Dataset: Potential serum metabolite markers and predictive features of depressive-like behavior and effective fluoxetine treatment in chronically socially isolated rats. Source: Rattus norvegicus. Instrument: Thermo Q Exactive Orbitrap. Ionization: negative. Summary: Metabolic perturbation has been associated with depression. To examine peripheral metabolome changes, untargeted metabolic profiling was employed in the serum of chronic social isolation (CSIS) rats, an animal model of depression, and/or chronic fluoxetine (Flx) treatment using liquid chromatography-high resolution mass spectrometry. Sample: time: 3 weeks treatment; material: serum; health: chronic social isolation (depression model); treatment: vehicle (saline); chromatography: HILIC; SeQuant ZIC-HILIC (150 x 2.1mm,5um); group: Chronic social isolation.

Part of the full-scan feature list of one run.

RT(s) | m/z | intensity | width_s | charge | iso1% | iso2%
449 | 199.9974 | 5.2e4 | 30 | - | - | -
449 | 252.0429 | 4.2e4 | 13 | - | - | -
449 | 144.1040 | 3.9e4 | 16 | - | - | -
449 | 188.0936 | 3.8e4 | 10 | - | - | -
449 | 125.8744 | 1.1e4 | 16 | - | - | -
449 | 146.9671 | 1.0e4 | 16 | - | - | -
449 | 145.9427 | 9.7e3 | 16 | - | - | -
449 | 106.0058 | 7.5e3 | 16 | - | - | -
452 | 810.5293 | 2.7e5 | 16 | 1 | 47 | -
452 | 412.9642 | 1.1e5 | 16 | 1 | 17 | -
452 | 178.8161 | 1.1e5 | 10 | - | - | -
452 | 624.2621 | 1.1e5 | 10 | 1 | 26 | -
452 | 190.9293 | 9.1e4 | 26 | - | - | -
452 | 419.1348 | 8.7e4 | 13 | - | - | -
452 | 287.6117 | 5.9e4 | 16 | - | - | -
452 | 333.0075 | 4.1e4 | 13 | - | - | -
452 | 168.9821 | 3.8e4 | 33 | - | - | -
452 | 192.9296 | 1.5e4 | 33 | - | - | -
452 | 89.0387 | 1.4e4 | 50 | - | - | -
452 | 94.0055 | 1.2e4 | 46 | - | - | -
456 | 333.6528 | 4.4e5 | 10 | - | - | -
456 | 250.7390 | 4.0e5 | 23 | - | - | -
456 | 327.6595 | 2.6e5 | 10 | - | - | -
456 | 277.7579 | 9.6e4 | 20 | - | - | -
456 | 335.6504 | 8.4e4 | 10 | - | - | -
456 | 162.0419 | 6.8e4 | 20 | - | - | -
456 | 89.0342 | 6.5e4 | 40 | - | - | -
456 | 288.6195 | 6.0e4 | 20 | - | - | -
456 | 279.7558 | 5.5e4 | 13 | - | - | -
456 | 89.0150 | 5.4e4 | 50 | - | - | -
456 | 228.9720 | 4.9e4 | 20 | - | - | -
456 | 230.9699 | 4.7e4 | 23 | - | - | -
456 | 275.7600 | 4.5e4 | 16 | - | - | -
456 | 143.0724 | 1.2e4 | 56 | - | - | -
459 | 379.6006 | 5.4e5 | 16 | - | - | -
459 | 151.0623 | 4.7e5 | 13 | - | - | -
459 | 196.0292 | 3.9e5 | 13 | - | - | -
459 | 304.6802 | 3.2e5 | 20 | - | - | -
459 | 260.9802 | 3.2e5 | 26 | 1 | 6 | -
459 | 258.9822 | 3.2e5 | 26 | - | - | -
459 | 302.6821 | 2.7e5 | 20 | - | - | -
459 | 347.0167 | 1.6e5 | 16 | - | - | -
459 | 345.0190 | 1.5e5 | 16 | - | - | -
459 | 184.9463 | 1.4e5 | 20 | - | - | -
459 | 265.0928 | 1.2e5 | 20 | - | - | -
459 | 301.6830 | 9.2e4 | 20 | - | - | -
459 | 308.6762 | 8.6e4 | 20 | - | - | -
459 | 435.2526 | 8.5e4 | 20 | - | - | -
459 | 267.8502 | 8.5e4 | 20 | - | - | -
459 | 305.6794 | 8.0e4 | 16 | - | - | -
459 | 251.0038 | 6.1e4 | 10 | - | - | -
459 | 390.0227 | 5.9e4 | 16 | - | - | -
459 | 392.0206 | 5.4e4 | 16 | - | - | -
459 | 253.0018 | 4.3e4 | 16 | - | - | -
459 | 437.2674 | 3.8e4 | 23 | - | - | -
459 | 372.0668 | 3.7e4 | 16 | - | - | -
459 | 135.0312 | 3.5e4 | 36 | - | - | -
459 | 256.9969 | 2.8e4 | 16 | - | - | -
459 | 501.0594 | 2.2e4 | 13 | - | - | -
459 | 309.1109 | 2.0e4 | 23 | - | - | -
462 | 261.0072 | 4.3e5 | 10 | - | - | -
462 | 513.1619 | 3.6e5 | 16 | 1 | 30 | 89
462 | 126.9235 | 2.6e5 | 13 | - | - | -
462 | 80.9192 | 2.4e5 | 13 | - | - | -
462 | 489.1620 | 8.2e4 | 13 | - | - | -
462 | 80.9136 | 6.3e4 | 13 | - | - | -
462 | 80.8977 | 6.2e4 | 13 | - | - | -
462 | 291.6935 | 5.0e4 | 13 | - | - | -
462 | 215.0027 | 3.6e4 | 13 | - | - | -
462 | 203.8203 | 3.3e4 | 30 | - | - | -
462 | 100.0050 | 3.1e4 | 43 | - | - | -
462 | 78.9107 | 3.0e4 | 13 | - | - | -
462 | 152.9952 | 2.3e4 | 30 | - | - | -
462 | 89.0074 | 1.9e4 | 76 | - | - | -
462 | 788.5432 | 1.8e4 | 16 | - | - | -
466 | 391.6665 | 5.9e5 | 10 | - | - | -
466 | 224.7633 | 5.7e5 | 26 | - | - | -
466 | 272.8242 | 5.6e5 | 10 | - | - | -
466 | 182.8256 | 5.4e5 | 16 | - | - | -
466 | 278.8181 | 5.2e5 | 10 | - | - | -
466 | 389.6687 | 5.1e5 | 13 | - | - | -
466 | 124.9256 | 3.5e5 | 13 | - | - | -
466 | 184.8236 | 2.7e5 | 16 | - | - | -
466 | 470.7253 | 2.4e5 | 10 | - | - | -
466 | 306.6780 | 2.3e5 | 20 | - | - | -
466 | 472.7235 | 2.0e5 | 10 | - | - | -
466 | 387.6710 | 2.0e5 | 10 | - | - | -
466 | 369.7769 | 2.0e5 | 10 | - | - | -
466 | 180.8429 | 1.9e5 | 20 | - | - | -
466 | 178.8450 | 1.8e5 | 23 | - | - | -
466 | 393.6642 | 1.6e5 | 13 | - | - | -
466 | 377.7687 | 1.5e5 | 10 | - | - | -
466 | 226.7615 | 1.4e5 | 26 | - | - | -
466 | 409.2363 | 1.2e5 | 26 | - | - | -
466 | 290.6953 | 1.2e5 | 16 | - | - | -
466 | 303.6814 | 1.1e5 | 20 | - | - | -
466 | 186.9442 | 1.0e5 | 20 | - | - | -
466 | 491.1600 | 8.9e4 | 13 | - | - | -
466 | 258.0080 | 8.0e4 | 13 | - | - | -
466 | 369.6135 | 4.2e4 | 13 | - | - | -
466 | 227.7711 | 4.1e4 | 13 | - | - | -
466 | 206.0675 | 3.7e4 | 10 | - | - | -
466 | 198.7996 | 3.4e4 | 13 | - | - | -
466 | 260.7677 | 3.1e4 | 13 | - | - | -
466 | 310.6742 | 2.8e4 | 13 | - | - | -
466 | 407.2201 | 2.4e4 | 20 | - | - | -
466 | 96.9611 | 1.9e4 | 73 | - | - | -
466 | 317.7831 | 1.8e4 | 13 | - | - | -
469 | 449.0088 | 4.7e5 | 10 | - | - | -
469 | 492.3458 | 4.1e5 | 10 | - | - | -
469 | 287.0078 | 3.1e5 | 13 | - | - | -
469 | 220.7673 | 3.0e5 | 23 | - | - | -
469 | 369.0825 | 2.4e5 | 13 | - | - | -
469 | 286.9772 | 1.8e5 | 23 | - | - | -
469 | 288.9751 | 1.6e5 | 23 | - | - | -
469 | 207.9947 | 1.1e5 | 17 | - | - | -
469 | 231.0624 | 9.2e4 | 10 | - | - | -
469 | 161.0101 | 6.9e4 | 36 | - | - | -
469 | 236.0568 | 6.7e4 | 16 | - | - | -
469 | 434.0222 | 4.4e4 | 13 | - | - | -
469 | 337.0392 | 3.0e4 | 20 | - | - | -
469 | 416.9956 | 2.9e4 | 20 | - | - | -
472 | 178.8812 | 1.9e5 | 23 | - | - | -
472 | 365.1352 | 1.1e5 | 10 | - | - | -
472 | 201.8224 | 1.0e5 | 17 | - | - | -
472 | 199.8242 | 9.4e4 | 17 | - | - | -
472 | 243.9680 | 7.7e4 | 23 | - | - | -
472 | 308.0775 | 7.7e4 | 17 | - | - | -
472 | 178.0518 | 7.5e4 | 132 | - | - | -
472 | 138.0318 | 6.1e4 | 20 | - | - | -
472 | 230.9970 | 6.1e4 | 30 | - | - | -
472 | 223.0000 | 4.4e4 | 13 | - | - | -
472 | 203.0376 | 4.2e4 | 20 | - | - | -
472 | 93.0100 | 3.7e4 | 23 | - | - | -
472 | 134.8958 | 3.1e4 | 20 | - | - | -
472 | 134.0008 | 2.8e4 | 27 | - | - | -
472 | 207.8583 | 2.5e4 | 26 | - | - | -
472 | 173.0099 | 2.5e4 | 23 | - | - | -
472 | 209.8563 | 2.4e4 | 17 | - | - | -
472 | 186.0462 | 2.3e4 | 23 | - | - | -
472 | 127.0413 | 2.1e4 | 50 | - | - | -
472 | 233.1549 | 1.5e4 | 43 | - | - | -
475 | 262.1295 | 2.4e5 | 10 | - | - | -
475 | 188.0936 | 1.7e5 | 10 | - | - | -
475 | 144.1041 | 1.7e5 | 10 | - | - | -
475 | 528.3095 | 1.4e5 | 17 | - | - | -
475 | 180.8138 | 1.4e5 | 13 | - | - | -
475 | 73.0296 | 1.2e5 | 13 | - | - | -
475 | 89.0031 | 1.1e5 | 43 | - | - | -
475 | 553.1013 | 7.7e4 | 17 | - | - | -
475 | 193.0359 | 5.0e4 | 10 | - | - | -
475 | 430.0314 | 2.8e4 | 20 | - | - | -
475 | 189.9324 | 2.2e4 | 27 | - | - | -
475 | 103.0047 | 2.1e4 | 27 | - | - | -
475 | 178.9781 | 2.1e4 | 20 | - | - | -
475 | 194.0830 | 1.9e4 | 40 | - | - | -
475 | 118.0061 | 1.8e4 | 30 | - | - | -
475 | 165.0314 | 1.7e4 | 23 | - | - | -
479 | 524.2780 | 4.5e5 | 10 | - | - | -
479 | 132.8690 | 3.0e5 | 10 | - | - | -
479 | 504.3092 | 2.9e5 | 13 | - | - | -
479 | 506.3250 | 2.7e5 | 13 | - | - | -
479 | 526.2939 | 2.6e5 | 10 | - | - | -
479 | 106.9820 | 2.6e5 | 13 | - | - | -
479 | 494.3251 | 2.5e5 | 13 | - | - | -
479 | 606.3088 | 1.6e5 | 13 | - | - | -
479 | 125.9922 | 1.4e5 | 13 | - | - | -
479 | 333.0497 | 1.4e5 | 13 | - | - | -
479 | 508.3406 | 1.1e5 | 13 | - | - | -
479 | 255.0804 | 1.1e5 | 10 | - | - | -
479 | 155.8752 | 1.1e5 | 20 | - | - | -
479 | 305.0548 | 9.9e4 | 13 | - | - | -
479 | 94.9816 | 8.8e4 | 17 | - | - | -
479 | 387.2864 | 8.0e4 | 13 | - | - | -
479 | 73.9707 | 7.8e4 | 165 | - | - | -
479 | 122.9771 | 7.7e4 | 17 | - | - | -
479 | 301.0234 | 6.7e4 | 13 | - | - | -
479 | 313.0928 | 6.2e4 | 17 | - | - | -
479 | 157.8731 | 5.9e4 | 20 | - | - | -
479 | 265.9191 | 5.8e4 | 13 | - | - | -
479 | 153.9991 | 3.7e4 | 13 | - | - | -
479 | 98.0257 | 3.1e4 | 46 | - | - | -
479 | 69.0094 | 2.1e4 | 17 | - | - | -
479 | 205.0723 | 1.5e4 | 27 | - | - | -
479 | 161.0230 | 1.3e4 | 34 | - | - | -
482 | 274.0026 | 5.6e5 | 13 | 1 | 8 | -
482 | 126.9372 | 3.9e5 | 50 | 1 | 3 | -
482 | 86.0002 | 3.1e5 | 50 | - | - | -
482 | 119.0362 | 3.0e5 | 30 | - | - | -
482 | 75.0090 | 2.7e5 | 116 | 1 | 4 | -
482 | 145.0153 | 2.5e5 | 36 | - | - | -
482 | 258.0566 | 2.1e5 | 10 | - | - | -
482 | 239.0776 | 2.0e5 | 10 | - | - | -
482 | 220.0831 | 2.0e5 | 13 | - | - | -
482 | 310.1143 | 1.6e5 | 17 | - | - | -
482 | 89.0473 | 1.2e5 | 66 | - | - | -
482 | 124.9965 | 1.2e5 | 13 | - | - | -
482 | 66.0097 | 1.1e5 | 135 | - | - | -
482 | 462.0712 | 9.2e4 | 13 | - | - | -
482 | 157.0154 | 8.6e4 | 27 | - | - | -
482 | 162.8950 | 6.9e4 | 20 | - | - | -
482 | 255.2327 | 6.7e4 | 13 | - | - | -
482 | 138.0320 | 6.3e4 | 13 | - | - | -
482 | 124.9863 | 6.0e4 | 13 | - | - | -
482 | 100.0412 | 4.7e4 | 13 | - | - | -
482 | 194.9974 | 4.6e4 | 13 | - | - | -
482 | 193.0724 | 4.1e4 | 47 | - | - | -
482 | 138.0208 | 4.1e4 | 30 | - | - | -
482 | 124.9993 | 4.1e4 | 13 | - | - | -
482 | 265.1477 | 4.0e4 | 17 | - | - | -
482 | 135.0310 | 3.9e4 | 27 | - | - | -
482 | 110.0261 | 3.7e4 | 10 | - | - | -
482 | 113.9902 | 3.6e4 | 20 | - | - | -
482 | 281.2479 | 3.3e4 | 10 | - | - | -
482 | 211.0367 | 3.2e4 | 13 | - | - | -
482 | 221.0127 | 2.9e4 | 33 | - | - | -
482 | 146.9245 | 2.4e4 | 27 | - | - | -
482 | 115.0221 | 2.3e4 | 23 | - | - | -
482 | 229.9528 | 2.0e4 | 17 | - | - | -
482 | 89.0418 | 1.8e4 | 37 | - | - | -
482 | 138.8613 | 1.7e4 | 17 | - | - | -
482 | 149.0254 | 1.6e4 | 20 | - | - | -
485 | 597.3044 | 3.9e5 | 10 | - | - | -
485 | 231.9319 | 2.7e5 | 23 | - | - | -
485 | 304.0132 | 2.5e5 | 17 | 1 | 14 | -
485 | 134.8663 | 2.4e5 | 17 | - | - | -
485 | 450.2627 | 2.3e5 | 10 | - | - | -
485 | 595.2889 | 1.6e5 | 10 | - | - | -
485 | 160.0415 | 1.4e5 | 10 | - | - | -
485 | 585.3044 | 1.3e5 | 10 | - | - | -
485 | 136.8643 | 9.6e4 | 17 | - | - | -
485 | 89.0161 | 7.2e4 | 66 | - | - | -
485 | 187.9426 | 4.8e4 | 23 | - | - | -
485 | 285.0826 | 2.3e4 | 13 | - | - | -
485 | 82.0303 | 1.8e4 | 20 | - | - | -
485 | 199.0367 | 1.4e4 | 30 | - | - | -
485 | 165.0201 | 1.3e4 | 27 | - | - | -
485 | 68.9957 | 1.1e4 | 23 | - | - | -
489 | 215.0334 | 3.5e5 | 14 | - | - | -
489 | 265.0927 | 2.9e5 | 17 | 1 | 14 | 26
489 | 242.0521 | 1.6e5 | 17 | - | - | -
489 | 217.0302 | 1.0e5 | 17 | - | - | -
489 | 204.0306 | 5.5e4 | 10 | - | - | -
492 | 192.9294 | 2.5e4 | 37 | - | - | -
496 | 850.5611 | 5.9e5 | 10 | - | - | -
496 | 824.5452 | 8.7e4 | 10 | - | - | -
496 | 146.9397 | 8.1e4 | 37 | - | - | -
496 | 195.0516 | 7.7e4 | 17 | - | - | -
496 | 469.7810 | 3.6e4 | 14 | - | - | -
496 | 235.9263 | 2.4e4 | 17 | - | - | -
496 | 102.9499 | 2.3e4 | 24 | - | - | -
496 | 361.1506 | 1.0e4 | 17 | - | - | -
499 | 870.5872 | 1.6e5 | 13 | - | - | -
499 | 843.5592 | 1.6e5 | 23 | - | - | -
499 | 812.5814 | 1.3e5 | 13 | - | - | -
499 | 866.5556 | 6.7e4 | 13 | 1 | 52 | -
499 | 798.5300 | 6.6e4 | 10 | - | - | -
499 | 261.1244 | 6.5e4 | 13 | - | - | -
499 | 868.5712 | 6.4e4 | 20 | 1 | 53 | -
499 | 171.9479 | 6.2e4 | 10 | - | - | -
499 | 872.5974 | 2.9e4 | 13 | - | - | -
499 | 125.9298 | 1.4e4 | 47 | - | - | -
502 | 800.5455 | 2.3e5 | 13 | 1 | 44 | -
502 | 817.5798 | 7.4e4 | 13 | - | - | -
502 | 792.5328 | 7.4e4 | 13 | 1 | 43 | -
502 | 329.0879 | 2.0e4 | 13 | - | - | -
506 | 238.1299 | 4.2e5 | 13 | - | - | -
506 | 71.0139 | 3.5e5 | 30 | - | - | -
506 | 184.0753 | 2.9e5 | 13 | - | - | -
506 | 774.5298 | 2.3e5 | 13 | 1 | 44 | -
506 | 776.5454 | 2.0e5 | 13 | - | - | -
506 | 522.2836 | 1.9e5 | 16 | 1 | 36 | -
506 | 788.5456 | 1.8e5 | 13 | 1 | 49 | -
506 | 524.2993 | 1.3e5 | 16 | - | - | -
506 | 186.0724 | 1.2e5 | 13 | - | - | -
506 | 310.0019 | 1.1e5 | 13 | - | - | -
506 | 255.0723 | 8.8e4 | 19 | - | - | -
506 | 89.0477 | 8.7e4 | 17 | - | - | -
506 | 742.5393 | 7.4e4 | 13 | 1 | 28 | -
506 | 324.0726 | 4.4e4 | 13 | - | - | -
506 | 60.4762 | 3.3e4 | 10 | - | - | -
506 | 310.0967 | 1.9e4 | 16 | - | - | -
509 | 520.2677 | 3.3e5 | 13 | 1 | 21 | -
509 | 846.5872 | 2.9e5 | 16 | 1 | 53 | -
509 | 842.5557 | 2.7e5 | 20 | - | - | -
509 | 790.5973 | 1.9e5 | 13 | 1 | 54 | -
509 | 844.5691 | 1.6e5 | 16 | 1 | 48 | -
509 | 213.1250 | 1.2e5 | 13 | - | - | -
509 | 816.5373 | 9.5e4 | 20 | 1 | 61 | -
509 | 89.0339 | 7.2e4 | 19 | - | - | -
509 | 792.5749 | 5.0e4 | 13 | - | - | -
509 | 142.0520 | 1.6e4 | 50 | - | - | -
509 | 185.1191 | 1.5e4 | 40 | - | - | -
512 | 248.1140 | 4.9e5 | 13 | - | - | -
512 | 144.1041 | 4.0e5 | 13 | - | - | -
512 | 188.0936 | 3.4e5 | 13 | - | - | -
512 | 764.5818 | 2.1e5 | 13 | - | - | -
512 | 858.5508 | 1.6e5 | 13 | 1 | 50 | -
512 | 137.0256 | 1.0e5 | 46 | - | - | -
512 | 299.0982 | 8.3e4 | 13 | - | - | -
512 | 133.0518 | 7.6e4 | 30 | - | - | -
512 | 886.5816 | 6.4e4 | 13 | - | - | -
512 | 89.0162 | 6.1e4 | 33 | - | - | -
512 | 178.8812 | 5.7e4 | 36 | - | - | -
512 | 193.0360 | 5.1e4 | 19 | - | - | -
512 | 204.1246 | 5.0e4 | 16 | - | - | -
512 | 433.2361 | 4.8e4 | 43 | - | - | -
512 | 138.0319 | 4.1e4 | 49 | - | - | -
512 | 180.8795 | 3.3e4 | 33 | - | - | -
515 | 310.1507 | 5.3e5 | 16 | - | - | -
515 | 285.0825 | 5.3e5 | 23 | 1 | 9 | -
515 | 143.0360 | 4.0e5 | 16 | 1 | 7 | -
515 | 220.0830 | 3.9e5 | 20 | 1 | 7 | -
515 | 239.0775 | 3.7e5 | 13 | - | - | -
515 | 75.0089 | 3.3e5 | 23 | - | - | -
515 | 329.0925 | 3.2e5 | 10 | - | - | -
515 | 129.0570 | 2.8e5 | 79 | - | - | -
515 | 335.0732 | 2.8e5 | 13 | - | - | -
515 | 209.0672 | 2.6e5 | 36 | - | - | -
515 | 144.0313 | 2.6e5 | 16 | - | - | -
515 | 132.8690 | 2.6e5 | 13 | - | - | -
515 | 182.9975 | 2.3e5 | 13 | - | - | -
515 | 118.9054 | 2.3e5 | 36 | - | - | -
515 | 245.0433 | 2.2e5 | 13 | - | - | -
515 | 131.0362 | 1.9e5 | 16 | - | - | -
515 | 144.0465 | 1.9e5 | 10 | - | - | -
515 | 190.0517 | 1.9e5 | 10 | 1 | 14 | -
515 | 306.9992 | 1.2e5 | 23 | - | - | -
515 | 157.0991 | 1.1e5 | 10 | - | - | -
515 | 874.5456 | 1.0e5 | 16 | 1 | 63 | -
515 | 560.2635 | 9.0e4 | 13 | - | - | -
515 | 267.0720 | 8.2e4 | 26 | - | - | -
515 | 340.9601 | 7.8e4 | 16 | - | - | -
515 | 85.0299 | 7.7e4 | 16 | - | - | -
515 | 342.9571 | 7.5e4 | 20 | - | - | -
515 | 308.9962 | 7.1e4 | 30 | - | - | -
515 | 125.0256 | 4.6e4 | 23 | - | - | -
515 | 262.1293 | 4.5e4 | 23 | - | - | -
515 | 162.8950 | 4.4e4 | 16 | - | - | -
515 | 103.0047 | 4.3e4 | 20 | - | - | -
515 | 95.0147 | 3.2e4 | 23 | - | - | -
515 | 172.0261 | 3.2e4 | 30 | - | - | -
515 | 157.8730 | 2.9e4 | 33 | - | - | -
515 | 78.9862 | 2.9e4 | 29 | - | - | -
515 | 344.9539 | 2.9e4 | 20 | - | - | -
515 | 232.1192 | 2.5e4 | 26 | - | - | -
515 | 115.0050 | 2.0e4 | 43 | - | - | -
515 | 172.0989 | 1.6e4 | 36 | - | - | -
519 | 207.0515 | 5.7e5 | 26 | - | - | -
519 | 140.0113 | 4.0e5 | 13 | - | - | -
519 | 128.9343 | 3.6e5 | 43 | - | - | -
519 | 116.9299 | 1.8e5 | 23 | - | - | -
519 | 117.0206 | 1.5e5 | 26 | - | - | -
519 | 131.0109 | 1.2e5 | 13 | - | - | -
519 | 457.2361 | 1.1e5 | 26 | 1 | 24 | -
519 | 89.0025 | 1.1e5 | 33 | - | - | -
519 | 161.0102 | 9.3e4 | 40 | - | - | -
519 | 78.9191 | 5.6e4 | 33 | - | - | -
519 | 116.0365 | 4.3e4 | 16 | - | - | -
519 | 447.0601 | 3.7e4 | 30 | - | - | -
519 | 191.0205 | 3.2e4 | 20 | - | - | -
519 | 171.0422 | 2.8e4 | 16 | - | - | -
519 | 205.0359 | 2.7e4 | 16 | - | - | -
519 | 124.0084 | 2.6e4 | 23 | - | - | -
519 | 177.0298 | 2.5e4 | 26 | - | - | -
522 | 86.0001 | 2.1e5 | 33 | - | - | -
522 | 263.0631 | 1.1e5 | 13 | - | - | -
522 | 96.0100 | 5.6e4 | 36 | - | - | -
522 | 278.1067 | 5.2e4 | 10 | - | - | -
522 | 94.9727 | 2.7e4 | 89 | - | - | -
522 | 114.0210 | 2.6e4 | 43 | - | - | -
522 | 205.0722 | 2.3e4 | 16 | - | - | -
522 | 89.0425 | 2.2e4 | 46 | - | - | -
522 | 121.0057 | 1.8e4 | 56 | - | - | -
522 | 171.0672 | 1.3e4 | 29 | - | - | -
525 | 231.9319 | 2.5e5 | 23 | - | - | -
525 | 190.9293 | 1.6e5 | 26 | - | - | -
525 | 851.6282 | 1.4e5 | 13 | - | - | -
525 | 717.3277 | 1.1e5 | 10 | - | - | -
525 | 293.0488 | 9.9e4 | 23 | - | - | -
525 | 163.0622 | 7.4e4 | 26 | - | - | -
525 | 66.0097 | 7.4e4 | 23 | - | - | -
525 | 198.0236 | 6.0e4 | 66 | - | - | -
525 | 91.0316 | 5.9e4 | 79 | - | - | -
525 | 160.8979 | 5.9e4 | 59 | - | - | -
525 | 187.9426 | 5.9e4 | 30 | - | - | -
525 | 130.9311 | 5.0e4 | 241 | - | - | -
525 | 171.9480 | 4.3e4 | 49 | - | - | -
525 | 173.0826 | 3.1e4 | 43 | - | - | -
525 | 157.0513 | 1.3e4 | 43 | - | - | -
529 | 855.6604 | 5.0e5 | 10 | 1 | 58 | -
529 | 276.0174 | 4.7e5 | 13 | 1 | 8 | -
529 | 137.1057 | 1.7e5 | 10 | - | - | -
529 | 293.1758 | 1.5e5 | 30 | - | - | -
529 | 266.0881 | 1.4e5 | 17 | - | - | -
529 | 843.6600 | 9.7e4 | 17 | - | - | -
529 | 227.1405 | 6.3e4 | 16 | - | - | -
529 | 90.0195 | 4.9e4 | 119 | - | - | -
529 | 131.0474 | 2.8e4 | 40 | - | - | -
529 | 232.9319 | 2.5e4 | 20 | - | - | -
